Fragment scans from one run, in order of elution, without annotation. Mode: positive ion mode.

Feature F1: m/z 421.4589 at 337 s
strong (>30%): 419.239
medium (5-30%): 97.104 127.148 147.124 149.020 203.927 237.163 264.159 288.974 293.200 307.870 310.224 321.139 322.142 325.209 339.254 342.169 343.257 347.170 359.216 360.220 373.226 385.250
weak (<5%): 108.086 163.121 221.052 235.117 252.122 279.189 317.201 318.872 339.077 339.176 348.171 359.174 407.265

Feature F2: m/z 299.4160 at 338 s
strong (>30%): 207.209 225.221
medium (5-30%): 95.085 109.101 119.092 123.115 124.117 125.133 133.100 137.054 137.095 137.133 138.137 149.135 150.952 151.148 152.155 153.153 155.140 157.125 163.073 165.163 177.166 207.169 212.853 217.193 226.198 226.222 227.226 231.123 235.203 236.205 257.252 266.145 281.248 282.252

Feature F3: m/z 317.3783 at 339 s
strong (>30%): 207.171 207.214 217.196 225.218 235.206 253.217 281.249 315.194 315.225
medium (5-30%): 95.085 98.096 101.852 105.075 109.099 119.083 123.114 125.093 137.129 139.110 151.143 155.141 162.974 165.124 168.075 189.164 196.053 220.135 224.120 226.220 232.104 243.153 271.224 272.227 279.222 282.246 283.249

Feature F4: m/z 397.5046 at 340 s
strong (>30%): 197.113 254.182 317.207 318.211 321.240 323.215 379.278
medium (5-30%): 99.036 135.118 137.057 150.969 154.955 170.062 177.125 225.142 253.178 261.096 269.170 271.183 277.214 278.218 282.218 283.185 284.187 297.315 299.162 302.203 309.205 323.267 324.212 338.249 339.286 354.185 385.240 388.742 395.290

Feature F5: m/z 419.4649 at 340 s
strong (>30%): 121.098 131.091 134.985 160.074 160.096 181.095 241.153 243.088 265.205 271.169 286.120 293.179 299.199 304.049 310.115 316.192 331.109 333.168 339.250 343.226 351.162 357.201 357.239 359.215 363.212 369.188 371.222 373.126 375.266 379.242 384.278 385.273 398.281 400.288 407.132 417.282

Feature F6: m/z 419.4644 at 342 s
strong (>30%): 120.079 132.042 134.094 177.099 178.106 179.139 208.102 219.101 227.058 240.101 244.100 283.213 299.196 318.201 325.144 333.174 337.201 339.185 343.233 354.087 357.194 359.224 359.261 360.222 369.207 376.025 377.253 381.683 387.198 394.182 394.352 404.303 414.264 415.743 417.207 417.269

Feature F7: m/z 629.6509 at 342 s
strong (>30%): 163.091 191.104 207.090 225.122 240.138 248.090 256.169 276.103 295.079 314.182 314.214 315.174 325.191 327.171 332.243 338.202 339.187 339.261 351.184 352.176 369.197 379.230 381.146 383.196 385.197 419.227 469.292 473.312 487.278 488.284 495.199 507.275 515.242 524.233 539.285 553.243

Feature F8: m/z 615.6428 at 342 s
strong (>30%): 317.207 318.210 321.240
medium (5-30%): 101.910 133.094 144.054 145.099 213.126 249.121 252.160 260.040 262.210 267.088 287.123 302.179 309.237 315.156 319.219 319.281 339.194 343.217 346.243 354.158 355.133 393.190 401.157 437.268 455.278 463.236 464.250 505.302 596.174 598.311 612.386 613.344 613.414

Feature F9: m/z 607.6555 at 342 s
strong (>30%): 134.095 423.226
medium (5-30%): 120.083 234.148 317.206 339.195 347.196 409.213 424.230 425.232
weak (<5%): 67.066 154.070 194.157 346.191

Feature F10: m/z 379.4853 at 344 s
strong (>30%): 110.976 313.161 319.193 320.110 320.174 331.189 337.208 338.208 341.176 343.228 377.228 377.264
medium (5-30%): 119.088 133.105 139.076 167.990 197.040 206.118 215.108 223.106 235.166 245.224 251.125 260.210 264.243 281.144 294.148 303.114 304.192 321.214 321.253 333.174 341.323 351.192 355.211 377.130

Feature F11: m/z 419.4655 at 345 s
strong (>30%): 148.996 299.195 307.012 323.178 335.154 339.195 343.224 351.185 359.213 366.264 379.696 391.041 417.299
medium (5-30%): 160.071 188.104 201.096 255.005 263.039 268.142 279.087 300.194 319.196 335.216 335.245 337.207 338.198 340.200 355.185 359.944 376.207 377.230 387.046 402.142 404.227 417.249 417.393

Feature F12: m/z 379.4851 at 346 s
strong (>30%): 136.078 151.145 159.076 167.882 169.044 170.126 175.043 175.074 196.134 198.125 205.119 205.898 215.059 265.253 281.128 289.217 301.173 302.227 303.113 305.164 317.144 331.199 334.175 337.202 338.204 339.181 340.188 343.226 348.238 355.210 357.138 357.205 360.288 376.855 377.200

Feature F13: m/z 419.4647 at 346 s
strong (>30%): 105.067 122.100 130.081 149.129 156.077 161.080 163.022 177.057 183.111 219.127 237.957 238.110 271.085 272.118 295.182 299.250 305.171 321.150 330.013 331.982 338.209 339.195 340.191 340.216 341.231 343.258 344.226 344.679 351.188 357.203 359.223 385.273 398.289 399.175 417.211
medium (5-30%): 222.901

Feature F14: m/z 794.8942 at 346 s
strong (>30%): 213.126 214.024 237.147 253.216 276.914 295.175 296.198 343.231 374.230 379.291 381.291 397.302 406.197 417.196 419.244 420.238 421.231 422.239 433.285 433.316 434.280 435.273 442.286 446.271 461.225 479.122 488.197 497.303 514.783 527.175 554.334 576.344 722.410 723.414 750.543 781.142

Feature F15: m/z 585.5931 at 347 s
strong (>30%): 100.114 133.101 199.179 260.210 288.950 318.212 333.248 443.324 451.281 451.327 453.325 455.178 467.284 473.214 473.317 474.318 539.265 542.274 563.544 583.248
medium (5-30%): 98.096 109.067 119.082 123.102 135.079 178.117 243.144 251.100 269.133 278.205 279.206 288.153 317.205 367.163 454.987 522.258

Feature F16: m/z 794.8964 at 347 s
strong (>30%): 722.412
medium (5-30%): 133.064 313.230 315.230 334.193 335.212 371.207 374.245 379.305 380.277 405.924 408.236 411.198 419.240 427.245 445.077 449.170 480.272 480.342 494.763 523.308 543.319 553.341 565.336 566.338 579.353 625.348 627.384 652.436 657.150 689.887 723.414 750.106 765.484 766.488 791.937

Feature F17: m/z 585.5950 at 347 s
strong (>30%): 473.314 474.319
medium (5-30%): 109.100 110.093 162.101 178.120 200.104 211.060 217.141 234.183 237.074 239.164 241.051 247.140 278.206 279.030 298.950 303.179 309.114 317.210 319.142 351.333 360.393 421.254 424.240 437.197 443.290 451.331 459.210 478.242 485.106 489.476 512.442 514.173 540.265 583.253

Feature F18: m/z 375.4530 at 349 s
strong (>30%): 373.233
medium (5-30%): 103.007 122.091 128.063 130.076 160.988 183.119 190.120 192.114 208.142 229.037 234.133 239.878 254.814 282.155 291.197 293.213 294.096 305.170 308.128 311.009 317.200 318.218 333.218 360.285 361.294 373.118 373.154

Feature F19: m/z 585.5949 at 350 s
strong (>30%): 473.315 474.318
medium (5-30%): 119.087 178.125 234.182 263.241 278.211 317.212 443.309 451.327 475.318 583.258 583.337
weak (<5%): 100.111 107.099 150.129 233.202 248.193 279.220 318.159 321.237 352.221 452.334 467.264 500.835

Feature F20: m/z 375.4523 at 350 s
strong (>30%): 373.235
medium (5-30%): 124.082 132.092 149.131 151.010 163.095 166.064 174.984 189.002 194.110 239.152 240.193 241.106 247.240 265.194 270.302 273.191 277.185 301.128 310.069 315.155 316.117 321.124 331.209 354.146 360.207 360.293 372.249 373.125

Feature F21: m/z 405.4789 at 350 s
strong (>30%): 133.976 139.071 151.164 269.129 271.159 284.127 285.221 301.173 307.199 327.131 327.185 329.210 336.148 336.195 341.179 347.198 363.208 365.129 366.331 368.131 388.255 403.227 403.269 403.366

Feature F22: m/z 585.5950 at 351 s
strong (>30%): 473.314
medium (5-30%): 100.111 119.087 178.122 278.214 451.327 474.317
weak (<5%): 234.186

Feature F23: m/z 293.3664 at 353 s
strong (>30%): 149.024 160.134 183.136 277.216
medium (5-30%): 91.121 121.100 131.081 135.116 145.030 151.112 155.106 158.963 161.133 162.134 171.101 182.990 191.106 199.146 207.173 214.117 214.914 217.199 227.949 231.210 233.172 234.057 235.166 245.114 251.122 259.207 272.108 273.214 275.099 278.217 291.189 291.226

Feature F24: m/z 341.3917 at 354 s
strong (>30%): 73.978 133.105 138.092 149.005 150.110 151.118 159.113 160.129 173.129 177.134 181.151 199.106 203.143 221.158 223.103 241.233 243.239 245.887 256.223 263.135 263.160 268.268 270.138 281.137 284.174 299.167 301.142 301.218 302.075 307.217 325.183 325.212 327.231 327.296 339.199 339.254

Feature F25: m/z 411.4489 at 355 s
strong (>30%): 375.251
medium (5-30%): 99.080 142.084 142.143 155.106 206.206 207.176 238.190 263.035 264.211 277.218 279.126 280.863 306.256 314.115 322.023 337.232 347.332 353.148 355.177 371.165 375.944 376.256 377.296 378.215 388.259 393.346 409.169 409.213
weak (<5%): 100.882 145.094 238.150 311.030 337.189 359.253 362.924

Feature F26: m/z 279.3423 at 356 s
strong (>30%): 104.064 134.102 139.074 149.020 149.134 153.162 171.973 173.126 175.142 179.961 189.043 189.128 192.881 192.942 195.001 205.096 210.055 212.008 213.047 215.984 219.101 229.106 231.101 235.217 235.999 245.219 251.108 254.060 259.007 259.196 263.240 264.013 277.188 277.221

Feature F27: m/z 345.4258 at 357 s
strong (>30%): 137.133 145.104 166.081 186.136 199.111 214.157 270.311 283.122 286.307 297.150 325.219 326.253 327.226 328.230 343.151 343.221
medium (5-30%): 107.081 123.113 133.068 165.160 166.128 167.037 226.955 241.196 244.174 261.173 262.038 267.210 267.275 284.187 289.250 307.255 325.251 342.926

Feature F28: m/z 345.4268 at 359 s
strong (>30%): 242.105 327.231 343.264
medium (5-30%): 95.083 96.976 123.122 125.079 127.116 155.086 156.091 160.128 163.075 167.969 181.062 187.926 203.109 214.090 229.118 267.269 281.187 285.130 296.194 300.127 305.249 306.140 307.142 307.269 316.138 325.136 325.226 328.232 329.047 340.418 341.248 343.223 343.332

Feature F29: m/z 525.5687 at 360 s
strong (>30%): 99.071 111.069 129.092 133.100 136.121 163.157 225.187 226.175 227.154 235.153 252.224 253.293 254.222 279.191 281.206 281.243 299.279 307.236 308.274 311.250 335.267 342.311 347.307 362.282 374.314 381.361 383.267 383.317 383.345 404.319 410.357 424.382 436.365 450.386 492.454 493.444

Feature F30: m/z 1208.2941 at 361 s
strong (>30%): 615.481 616.484
medium (5-30%): 597.462 617.487
weak (<5%): 598.464

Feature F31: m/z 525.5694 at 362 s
strong (>30%): 525.567
medium (5-30%): 99.098 133.138 134.141 173.188 227.211 299.364 307.318 335.366
weak (<5%): 107.107 125.162 144.129 159.165 160.180 176.213 177.222 191.207 195.223 213.244 223.229 225.249 229.260 237.272 268.324 275.286 288.246 295.312 300.367 321.322 387.426 392.456 410.461 466.518 484.541 492.580 522.517

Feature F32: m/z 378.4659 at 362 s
strong (>30%): 378.468
medium (5-30%): 165.180 250.229 266.278 291.271 301.304 307.801 312.364 317.322 336.394
weak (<5%): 133.177 227.072 273.210 279.339 300.245 301.377 316.318 338.380 339.343 363.449 376.388

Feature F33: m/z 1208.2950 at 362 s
strong (>30%): 615.648 616.652
medium (5-30%): 597.625 617.654

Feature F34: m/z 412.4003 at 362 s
strong (>30%): 375.453
medium (5-30%): 129.034 133.174 152.082 190.121 209.229 263.273 275.333 289.088 291.784 303.235 308.221 319.200 340.378 342.223 352.415 371.362 376.457 377.375 382.144 382.464 409.655 410.405 410.444 412.400
weak (<5%): 377.457

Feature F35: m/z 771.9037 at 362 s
strong (>30%): 771.900
medium (5-30%): 146.169 159.207 211.240 219.221 244.303 247.141 267.276 290.335 293.289 327.393 337.308 360.390 387.794 395.438 415.447 426.438 431.516 450.496 473.503 479.472 497.485 516.596 532.534 535.588 558.303 567.476 592.657 597.657 615.643 619.591 645.622 669.601 672.607 712.609 768.895

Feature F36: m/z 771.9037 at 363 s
strong (>30%): 771.902
medium (5-30%): 134.129 159.056 165.213 176.119 221.155 227.258 248.281 267.253 284.800 289.082 315.329 321.051 327.375 328.350 356.382 375.448 378.464 391.416 397.459 398.455 407.483 411.833 426.467 433.503 449.521 451.447 509.546 570.591 616.618 619.156 694.648 695.617 705.535 708.525 764.344

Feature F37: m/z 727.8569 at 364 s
strong (>30%): 727.852
medium (5-30%): 129.027 140.142 149.178 180.205 181.219 197.238 228.261 252.251 262.331 321.169 343.266 343.362 361.377 387.230 409.422 417.437 424.341 428.454 447.452 477.438 481.124 497.592 525.518 540.610 556.640 597.633 615.639 616.766 626.262 642.698 650.227 671.781 682.641 708.170 724.835

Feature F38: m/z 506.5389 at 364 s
strong (>30%): 506.539
medium (5-30%): 470.542
weak (<5%): 123.145 174.147 176.205 179.208 214.201 224.181 227.273 228.217 261.250 312.358 314.342 317.343 339.299 339.369 343.399 344.404 345.406 364.362 365.366 366.359 367.361 371.443 372.449 373.196 403.447 407.442 450.481 452.492 471.542 472.544

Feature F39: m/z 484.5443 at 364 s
strong (>30%): 434.478 452.502 453.503 484.542
medium (5-30%): 105.130 123.148 140.110 147.195 158.154 163.165 175.205 211.204 212.207 213.200 214.210 224.180 227.245 232.089 238.231 239.214 241.209 248.279 250.277 256.249 257.251 319.321 358.432 361.937 435.485 436.479 437.485 454.501 455.505 466.520 467.531 468.522

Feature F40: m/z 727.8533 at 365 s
strong (>30%): 727.853
medium (5-30%): 176.128 194.220 197.221 200.200 242.263 283.248 289.075 305.244 307.317 329.348 331.308 345.382 378.462 390.471 417.429 434.382 435.448 507.397 525.645 547.452 557.621 590.358 602.654 719.660 724.446 725.898

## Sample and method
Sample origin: Cyanobacteria
MS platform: maXis
Preparation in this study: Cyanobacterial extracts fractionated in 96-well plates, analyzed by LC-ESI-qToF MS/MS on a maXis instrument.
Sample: method: LC-ESI-qToF MS/MS, maXis
Dataset: Cyanobacteria
MassIVE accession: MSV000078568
